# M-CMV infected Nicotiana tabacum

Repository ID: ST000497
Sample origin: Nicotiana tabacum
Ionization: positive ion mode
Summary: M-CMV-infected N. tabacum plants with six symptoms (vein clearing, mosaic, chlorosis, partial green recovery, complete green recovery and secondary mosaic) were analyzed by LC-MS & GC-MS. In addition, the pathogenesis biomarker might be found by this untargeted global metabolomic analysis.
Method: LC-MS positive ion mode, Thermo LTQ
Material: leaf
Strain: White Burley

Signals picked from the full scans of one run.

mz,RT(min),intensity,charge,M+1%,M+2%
776.3,4.53,1.4e4,-,-,-
587.9,4.53,1.3e4,-,-,-
296.1,4.54,4.3e4,1,32,-
212.2,4.54,3.5e4,-,-,-
393.4,4.54,2.4e4,-,-,-
837.2,4.54,2.3e4,-,-,-
539.4,4.54,2.2e4,-,-,-
538.2,4.54,2.1e4,-,-,-
482.5,4.54,1.9e4,-,-,-
526.5,4.54,1.7e4,-,-,-
230.2,4.54,5.4e4,-,-,-
425.3,4.54,4.3e4,1,30,-
402.3,4.54,1.7e4,-,-,-
699.3,4.54,1.4e4,-,-,-
574.2,4.55,3.1e4,1,32,-
252.2,4.55,2.4e4,-,-,-
579.5,4.55,1.7e4,1,56,-
420.3,4.56,7.1e4,1,22,-
728.2,4.56,3.5e4,-,-,-
357.2,4.56,2.6e4,-,-,-
845.6,4.56,2.4e4,1,39,-
734.7,4.56,2.1e4,-,-,-
733.6,4.56,1.9e4,-,-,-
465.4,4.56,1.7e4,-,-,-
823.4,4.56,6.4e4,1,70,-
928.7,4.56,3.0e4,-,-,-
397.4,4.56,1.8e4,-,-,-
543.5,4.56,1.7e4,-,-,-
455.2,4.57,3.7e4,-,-,-
522.5,4.57,2.7e4,-,-,-
467.4,4.57,2.1e4,-,-,-
274.2,4.58,1.6e4,-,-,-
775.1,4.58,1.6e4,-,-,-
484.3,4.58,1.5e4,-,-,-
921.7,4.58,1.3e4,-,-,-
377.2,4.58,4.5e4,1,35,-
410.2,4.58,2.5e4,-,-,-
358.2,4.58,2.3e4,-,-,-
291.4,4.58,2.3e4,-,-,-
624.4,4.58,1.7e4,-,-,-
